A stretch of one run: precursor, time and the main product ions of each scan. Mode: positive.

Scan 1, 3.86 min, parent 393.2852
TOP	386.212, 375.273, 374.147, 268.222
HIGH	376.223, 373.155, 335.158, 279.110, 211.160, 149.110

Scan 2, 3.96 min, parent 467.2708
TOP	450.489, 449.064, 334.105
HIGH	449.380, 448.346, 448.113, 445.991, 429.938, 423.250, 253.074

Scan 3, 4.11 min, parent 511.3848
TOP	378.119, 376.106
HIGH	467.277
MID	492.220, 488.710, 475.035, 450.126, 430.111, 377.090, 213.042

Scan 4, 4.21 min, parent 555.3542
TOP	511.193
HIGH	544.209, 518.491, 512.159, 509.425, 496.556, 491.202, 467.303, 423.217
MID	493.141

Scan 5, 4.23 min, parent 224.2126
TOP	206.146, 205.078, 177.098, 165.088
HIGH	195.162, 187.051, 180.178, 178.024, 161.112, 136.159

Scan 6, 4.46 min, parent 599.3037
TOP	555.205
HIGH	587.522, 583.242, 581.098, 575.058, 562.937, 549.834, 502.028, 456.217, 423.258

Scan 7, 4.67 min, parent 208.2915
TOP	189.117, 149.141, 110.094
HIGH	199.022, 197.053, 179.990, 179.148, 135.144, 121.055
MID	150.178

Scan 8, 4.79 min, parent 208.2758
TOP	191.132, 121.089
HIGH	110.093
MID	188.991, 184.928, 150.896, 148.942, 135.021, 109.085, 107.075

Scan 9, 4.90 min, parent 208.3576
TOP	197.959, 151.127, 133.095, 121.082
HIGH	191.124, 190.969, 189.142, 149.159, 135.029
MID	152.115

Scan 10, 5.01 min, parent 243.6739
TOP	226.186
MID	227.179, 224.199, 209.187
LOW	225.171, 208.213, 191.150, 121.107

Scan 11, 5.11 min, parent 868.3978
TOP	850.516
HIGH	851.417
MID	866.466, 852.455, 851.590, 850.735, 722.413
LOW	720.399, 705.384, 704.469

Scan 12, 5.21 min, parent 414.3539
TOP	396.270
HIGH	404.064, 398.164, 397.157, 395.142, 377.107, 336.823
MID	399.179, 394.881, 343.266

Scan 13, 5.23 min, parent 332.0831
TOP	314.137, 313.176, 312.139, 229.082
HIGH	315.103, 311.867, 302.073, 296.175
MID	298.197, 266.199

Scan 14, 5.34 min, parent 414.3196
TOP	412.275, 396.282
HIGH	397.132, 395.150, 394.208
MID	398.236, 395.769, 379.072, 351.053, 328.113

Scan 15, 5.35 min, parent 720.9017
TOP	576.348, 574.311
HIGH	704.359, 577.323, 575.301, 414.330, 412.299
MID	704.536, 415.307, 413.330

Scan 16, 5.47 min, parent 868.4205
TOP	722.421
HIGH	723.391
MID	866.472, 724.408, 722.689, 720.493, 415.328, 414.334
LOW	721.429, 412.327

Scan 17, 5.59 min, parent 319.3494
TOP	300.994
MID	303.964, 302.050, 273.053, 272.051, 263.060, 219.010
LOW	277.074, 274.009, 242.988

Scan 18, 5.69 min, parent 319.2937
TOP	301.029
HIGH	302.089, 219.023
MID	305.038, 303.962, 300.015, 299.080, 273.019, 272.019, 259.052

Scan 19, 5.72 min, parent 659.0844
TOP	640.260, 639.122
HIGH	641.281
MID	657.305, 639.572, 623.002, 622.115, 621.928, 621.107, 527.164

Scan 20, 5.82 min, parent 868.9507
TOP	722.417, 706.420, 398.353
HIGH	723.412, 707.442
MID	724.373, 708.471, 399.367
LOW	380.345

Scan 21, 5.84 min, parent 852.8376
TOP	706.439
HIGH	707.378
MID	708.412, 399.342, 398.345
LOW	560.355

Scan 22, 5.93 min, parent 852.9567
TOP	706.406
HIGH	707.411
MID	708.414, 398.319
LOW	560.315

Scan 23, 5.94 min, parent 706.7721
TOP	560.355
HIGH	561.346, 398.290
MID	399.245
LOW	562.288, 559.367, 380.367

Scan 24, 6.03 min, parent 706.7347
TOP	560.355
HIGH	561.322, 398.305
MID	704.396, 562.367, 399.319, 380.298

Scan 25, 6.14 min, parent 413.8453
TOP	396.252, 394.277
HIGH	412.335, 397.226, 395.325, 382.292
MID	381.000, 251.140, 209.028, 171.074

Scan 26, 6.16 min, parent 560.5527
TOP	398.345
MID	545.206, 544.242, 542.124, 541.094, 400.302, 399.300, 381.306, 380.223, 366.335

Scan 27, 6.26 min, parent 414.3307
TOP	412.262
HIGH	397.296, 396.281
MID	398.307, 394.169
LOW	395.319, 395.073, 267.209, 253.259, 251.107

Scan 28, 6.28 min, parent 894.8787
TOP	834.491, 748.437
HIGH	749.408, 734.386, 706.415, 398.270
MID	892.427, 764.416, 707.494, 560.282

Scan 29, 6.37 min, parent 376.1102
TOP	357.056, 328.148
HIGH	358.075, 356.212, 330.171
MID	338.124, 314.185, 203.185, 201.182, 174.052

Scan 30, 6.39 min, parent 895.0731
TOP	748.464, 734.385
HIGH	892.450, 834.484, 749.400, 735.384
MID	893.448, 835.500, 706.420, 398.233

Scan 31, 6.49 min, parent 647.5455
TOP	629.272, 603.292
HIGH	630.256, 604.306, 557.322
MID	631.274, 619.368, 611.294, 601.366, 585.274

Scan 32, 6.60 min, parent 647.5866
TOP	629.319, 603.281
HIGH	630.278, 604.262, 557.324
MID	619.386, 611.256, 601.330, 585.257, 558.312

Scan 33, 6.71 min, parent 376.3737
TOP	358.180, 340.147, 203.170, 174.047, 161.115
HIGH	359.174, 341.156, 330.189, 290.104, 149.189

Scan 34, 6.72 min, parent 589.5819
TOP	393.193, 322.129
HIGH	209.111
MID	476.293, 394.173, 381.204, 323.153, 294.097, 268.183, 181.124

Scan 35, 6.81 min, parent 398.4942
TOP	383.286, 327.275, 253.177, 157.139, 147.094
HIGH	396.320, 380.330, 328.201, 159.031, 115.130

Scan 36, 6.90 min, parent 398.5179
TOP	368.130
MID	383.310, 382.289, 381.272, 369.152, 327.296, 253.145, 157.105
LOW	384.162, 225.108

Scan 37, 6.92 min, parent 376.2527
TOP	358.178, 340.160, 203.123, 174.000
HIGH	341.182, 330.217, 318.147, 290.165, 161.137, 130.079

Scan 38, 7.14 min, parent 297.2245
TOP	279.186, 263.132, 207.114, 193.069
HIGH	245.099, 217.147, 189.128, 155.094, 153.102, 149.152

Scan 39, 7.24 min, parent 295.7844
TOP	277.156, 263.099, 207.095, 193.091
HIGH	278.235, 189.114, 155.044, 147.104, 135.098, 109.145

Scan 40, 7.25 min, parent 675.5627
TOP	657.308, 631.323
HIGH	658.324, 632.304
MID	647.391, 629.406, 613.322, 586.343, 585.352, 528.300

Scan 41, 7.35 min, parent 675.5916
TOP	657.340, 631.299
HIGH	658.290, 633.283, 632.321, 629.313
MID	659.308, 613.311, 585.316, 528.391

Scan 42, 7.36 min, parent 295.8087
TOP	277.198
HIGH	248.185, 234.167, 193.038
MID	278.188, 263.109, 207.070, 189.133, 179.122, 125.105

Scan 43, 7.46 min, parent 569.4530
TOP	509.297
HIGH	510.250
MID	511.270, 353.185

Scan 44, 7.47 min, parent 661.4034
TOP	629.304, 617.281
HIGH	643.318, 633.341, 630.314, 618.280, 585.256
MID	644.297, 611.201, 601.264

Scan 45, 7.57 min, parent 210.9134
TOP	191.174
HIGH	200.723, 175.147

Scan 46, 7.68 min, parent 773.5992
TOP	398.156
MID	583.164, 582.682, 399.155
LOW	583.677

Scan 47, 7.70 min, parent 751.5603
TOP	340.174
HIGH	358.146
MID	733.206, 377.125, 376.170, 359.150, 341.172
LOW	732.755, 378.046, 377.811

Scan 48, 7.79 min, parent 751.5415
TOP	358.126, 340.175
MID	715.250, 377.083, 376.150, 359.143, 341.155, 330.215, 292.158
LOW	376.735

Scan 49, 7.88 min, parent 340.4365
TOP	292.129
HIGH	322.120, 311.127, 310.127, 251.152, 211.084
MID	323.097, 281.089, 279.139, 253.132

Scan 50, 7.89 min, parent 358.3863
TOP	340.138
HIGH	341.173, 292.162, 170.092
MID	330.164, 322.196, 314.193, 293.184
LOW	311.116, 285.078

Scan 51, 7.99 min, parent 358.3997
TOP	340.153
HIGH	292.120, 170.081
MID	341.149, 330.162, 322.140, 314.190, 285.120
LOW	312.207, 253.219

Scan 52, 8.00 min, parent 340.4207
TOP	211.107
HIGH	322.164, 310.152, 305.139, 292.180
MID	323.120, 311.131, 281.178, 251.180, 199.153

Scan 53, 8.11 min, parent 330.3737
TOP	302.144
HIGH	142.050
MID	303.148, 161.132
LOW	143.059

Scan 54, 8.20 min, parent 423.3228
TOP	361.201
HIGH	369.081, 362.183, 351.059
MID	407.307, 406.181, 405.318, 380.097, 295.178, 195.066

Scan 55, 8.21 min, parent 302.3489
TOP	142.036
HIGH	284.182, 256.212
MID	285.080, 283.157, 238.195, 161.101, 143.082, 132.097, 105.092

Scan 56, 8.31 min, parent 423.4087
TOP	363.218
HIGH	405.254
MID	406.217, 404.237, 403.366, 387.225, 378.249, 364.209, 345.205, 293.207

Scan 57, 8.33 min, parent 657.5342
TOP	640.266, 639.243, 638.233, 629.310, 625.242, 611.313, 585.284
HIGH	641.289, 637.451, 415.278

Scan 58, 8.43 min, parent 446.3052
TOP	428.234
HIGH	429.263, 272.056, 216.034, 198.036, 175.166
MID	427.351, 384.135, 336.152, 298.111

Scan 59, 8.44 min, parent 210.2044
TOP	191.233, 182.134, 167.043, 149.091

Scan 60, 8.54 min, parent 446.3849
TOP	428.221
HIGH	429.260, 427.294, 426.274, 384.186, 175.155
MID	399.163, 272.063, 198.051, 176.104

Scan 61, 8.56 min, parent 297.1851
TOP	277.182
MID	278.213, 259.177, 223.094, 217.095, 207.120, 151.167, 149.135, 121.097, 109.100

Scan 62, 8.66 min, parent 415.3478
TOP	119.101
HIGH	295.050
MID	397.205, 386.120, 296.024, 277.039, 247.073, 133.071
LOW	398.119, 117.078

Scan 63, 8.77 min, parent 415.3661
TOP	119.103
HIGH	397.140
MID	398.282, 396.203, 295.068, 271.159, 253.128, 208.199, 164.998, 133.142

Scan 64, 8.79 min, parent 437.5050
TOP	420.243, 419.260, 303.111
HIGH	426.679, 418.191, 377.161
MID	429.335, 405.264, 380.085, 378.302

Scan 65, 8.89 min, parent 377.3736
TOP	317.175
HIGH	315.197, 203.154
MID	318.225, 316.146, 249.171, 231.102
LOW	221.173, 204.237, 146.036

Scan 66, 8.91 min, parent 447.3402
TOP	429.295
HIGH	430.318, 247.153
MID	428.224, 427.349, 405.115, 346.085, 275.218, 248.280
LOW	197.941

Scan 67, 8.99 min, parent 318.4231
TOP	300.268, 282.284
MID	301.253, 283.275, 270.261, 265.323
LOW	252.306

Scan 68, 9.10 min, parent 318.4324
TOP	300.269
HIGH	282.256
MID	301.284, 270.295, 265.221, 219.019
LOW	264.240

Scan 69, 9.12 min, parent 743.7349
TOP	713.294, 569.168
HIGH	714.285, 539.172
MID	725.281, 695.394, 570.149, 567.194, 551.172, 365.081

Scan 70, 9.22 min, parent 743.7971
TOP	713.338
HIGH	714.291, 569.196, 539.173
MID	725.360, 683.387, 678.312, 570.166, 567.226, 540.292

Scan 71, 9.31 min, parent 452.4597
TOP	311.260
MID	434.190, 312.262, 175.117
LOW	435.268

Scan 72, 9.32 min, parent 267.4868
TOP	155.024, 154.053, 123.076, 109.133
HIGH	226.240, 211.042, 152.955, 133.130
MID	139.005, 127.067

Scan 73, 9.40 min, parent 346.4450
TOP	328.159
MID	329.173, 318.205, 175.155, 130.110
LOW	217.192, 199.181, 191.156, 172.068, 163.204

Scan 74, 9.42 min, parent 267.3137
TOP	154.982
HIGH	250.022, 248.105, 243.049, 230.116, 221.122, 210.890, 186.016
MID	211.049, 110.982

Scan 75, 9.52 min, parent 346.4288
TOP	328.117
MID	329.228, 319.197, 318.206, 175.133, 172.127, 130.062
LOW	267.207, 217.124, 161.086

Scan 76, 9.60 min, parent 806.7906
TOP	742.373
HIGH	743.257
MID	744.288

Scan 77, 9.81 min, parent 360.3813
TOP	342.181
MID	343.187, 332.219, 189.132, 177.220, 175.115
LOW	205.189, 186.128, 172.061, 156.069

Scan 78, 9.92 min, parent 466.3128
TOP	448.216, 325.267
MID	449.255, 449.014, 405.164, 326.291

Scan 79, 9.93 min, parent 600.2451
TOP	583.393, 582.417
HIGH	584.436, 210.236
MID	581.404, 580.236, 565.445, 456.390, 412.364, 171.113

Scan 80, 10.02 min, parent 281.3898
TOP	152.983
HIGH	168.071, 167.107, 162.965, 155.194, 137.022
MID	215.209, 173.959, 121.053, 109.091

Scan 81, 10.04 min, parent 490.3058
TOP	472.257, 454.272
HIGH	473.272, 455.268
MID	474.295, 437.253, 436.314
LOW	456.299, 292.092, 274.081

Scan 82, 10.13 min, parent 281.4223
TOP	263.068, 262.075, 224.178, 186.058
HIGH	252.270, 251.116, 218.241, 187.043, 170.127, 167.994

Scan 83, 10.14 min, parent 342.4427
TOP	288.131
HIGH	312.166, 300.116, 286.120, 213.169, 173.176
MID	274.073, 234.038, 187.182, 170.086

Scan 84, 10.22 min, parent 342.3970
TOP	288.127
HIGH	300.122, 286.094, 246.064, 213.175
MID	324.137, 274.113, 234.062, 173.103, 170.106

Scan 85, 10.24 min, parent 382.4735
TOP	196.003
MID	365.223, 364.200, 352.136, 336.272, 305.334, 302.166, 300.023, 197.027, 177.967

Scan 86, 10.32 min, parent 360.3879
TOP	342.177
HIGH	332.195
MID	343.168, 333.146, 186.043, 177.201, 175.128, 170.082
LOW	314.134, 156.090

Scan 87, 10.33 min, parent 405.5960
TOP	345.196
MID	374.125, 346.210, 285.224, 284.218, 283.270
LOW	347.215

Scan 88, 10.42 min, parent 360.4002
TOP	342.155
HIGH	332.205
MID	343.190, 333.238, 186.085, 177.137, 175.148
LOW	314.204, 170.097, 130.095

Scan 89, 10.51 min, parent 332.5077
TOP	240.281
MID	241.266, 177.144
LOW	314.204, 313.293, 203.119, 170.160, 163.117, 156.037

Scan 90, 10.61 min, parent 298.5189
TOP	279.219, 271.240
HIGH	287.022, 268.239, 179.997
MID	280.247, 251.957, 219.054, 159.115, 141.084

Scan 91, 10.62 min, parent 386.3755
TOP	368.203
MID	369.194, 212.045, 175.153
LOW	358.225, 325.137, 213.176

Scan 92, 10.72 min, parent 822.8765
TOP	661.239, 384.140
HIGH	662.241, 645.254, 561.238, 400.128
MID	646.240, 562.222, 545.188, 385.138

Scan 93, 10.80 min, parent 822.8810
TOP	663.283
HIGH	764.323
MID	765.297, 661.328, 563.237, 400.172, 384.185
LOW	766.326, 662.374, 603.202

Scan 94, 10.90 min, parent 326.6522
TOP	186.230
MID	265.166, 187.230
LOW	247.080, 189.865

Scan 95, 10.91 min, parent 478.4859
TOP	354.087, 191.982
HIGH	460.231, 356.113, 336.078, 312.031, 270.026, 248.069, 246.960, 217.998

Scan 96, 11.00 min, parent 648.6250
TOP	535.233, 463.199, 435.216
HIGH	549.249, 336.159, 322.176
MID	536.230, 464.210, 449.260, 436.224

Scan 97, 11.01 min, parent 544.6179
TOP	377.308
HIGH	378.283
MID	412.328, 411.300, 393.325, 269.179, 175.126
LOW	526.273, 187.145, 173.160

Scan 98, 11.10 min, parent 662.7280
TOP	549.253, 336.154
HIGH	550.255, 449.222
MID	450.200, 355.207, 354.201, 337.146, 218.119
LOW	551.252

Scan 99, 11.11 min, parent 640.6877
TOP	196.107
HIGH	527.241, 214.116
MID	612.292, 528.270, 445.192, 428.243, 427.230, 215.173, 197.145

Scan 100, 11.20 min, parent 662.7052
TOP	549.234, 336.153
HIGH	449.219
MID	550.215, 450.238, 354.164, 337.150, 218.112
LOW	338.161

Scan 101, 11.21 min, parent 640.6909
TOP	196.137
HIGH	527.270, 214.105
MID	613.273, 612.332, 528.284, 428.199, 427.288, 215.220, 197.119

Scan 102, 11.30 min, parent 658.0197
TOP	640.333
HIGH	641.273
MID	642.306

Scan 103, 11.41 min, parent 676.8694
TOP	563.257, 350.173
HIGH	564.245, 463.276, 336.159
MID	565.345, 449.231, 351.174, 337.211, 218.134

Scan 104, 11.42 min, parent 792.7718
TOP	631.235, 559.177, 531.206
HIGH	645.217, 632.216, 560.210, 532.205, 384.150, 370.134
MID	298.096

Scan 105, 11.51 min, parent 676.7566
TOP	563.277, 350.185
HIGH	336.133
MID	564.258, 463.235, 449.219, 368.188, 351.218
LOW	232.158, 218.171

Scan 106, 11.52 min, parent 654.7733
TOP	541.296, 210.135, 196.123
HIGH	626.307, 441.230, 228.130, 214.112
MID	542.260, 427.290, 197.154

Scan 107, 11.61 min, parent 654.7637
TOP	541.247, 210.153, 196.101
HIGH	626.353, 542.267, 441.200, 228.138, 214.109
MID	215.149, 197.087

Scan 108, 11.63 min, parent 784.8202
TOP	262.119
HIGH	244.084
MID	756.302, 541.153, 540.873, 523.199, 362.152, 263.119, 245.150, 234.115

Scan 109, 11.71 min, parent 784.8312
TOP	262.124
HIGH	523.259, 244.108
MID	623.227, 541.174, 495.128, 362.188, 263.137, 245.108, 234.097

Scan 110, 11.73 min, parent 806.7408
TOP	645.270, 384.188
HIGH	545.198
MID	647.307, 646.217, 546.189, 385.153, 284.150, 266.139
LOW	386.078

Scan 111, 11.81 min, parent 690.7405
TOP	577.295, 350.173
HIGH	578.260, 364.193
MID	477.265, 463.252, 368.208, 365.171, 351.176, 232.076

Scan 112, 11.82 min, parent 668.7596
TOP	210.102
HIGH	555.275, 228.132, 196.112
MID	640.311, 556.278, 441.181, 229.175, 214.132, 211.183

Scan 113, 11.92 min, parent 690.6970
TOP	577.288, 350.179
HIGH	578.257, 364.192
MID	477.262, 463.268, 368.187, 365.219, 351.167, 232.129

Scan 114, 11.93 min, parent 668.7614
TOP	210.149
HIGH	555.256, 228.131, 196.097
MID	640.406, 556.299, 455.252, 441.309, 214.108, 211.163

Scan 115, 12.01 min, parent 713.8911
TOP	668.366
HIGH	669.311
MID	670.291, 210.197
LOW	640.379, 228.181

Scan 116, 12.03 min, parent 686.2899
TOP	668.395
HIGH	669.345
MID	670.338

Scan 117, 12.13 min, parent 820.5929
TOP	659.264
HIGH	398.171, 384.119
MID	660.273, 561.182, 560.264, 559.195, 545.227, 399.164, 280.082

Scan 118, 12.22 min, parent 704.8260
TOP	591.294, 364.221
HIGH	477.275
MID	592.260, 478.249, 382.219, 365.187, 232.160
LOW	593.344, 250.127

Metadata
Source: Fungi
Acquired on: amaZon X
Preparation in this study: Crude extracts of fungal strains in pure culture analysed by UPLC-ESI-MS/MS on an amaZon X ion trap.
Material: crude extract of pure fungal culture
Method: UPLC-ESI-MS/MS, amaZon X
Setting: root endosphere isolate
Dataset: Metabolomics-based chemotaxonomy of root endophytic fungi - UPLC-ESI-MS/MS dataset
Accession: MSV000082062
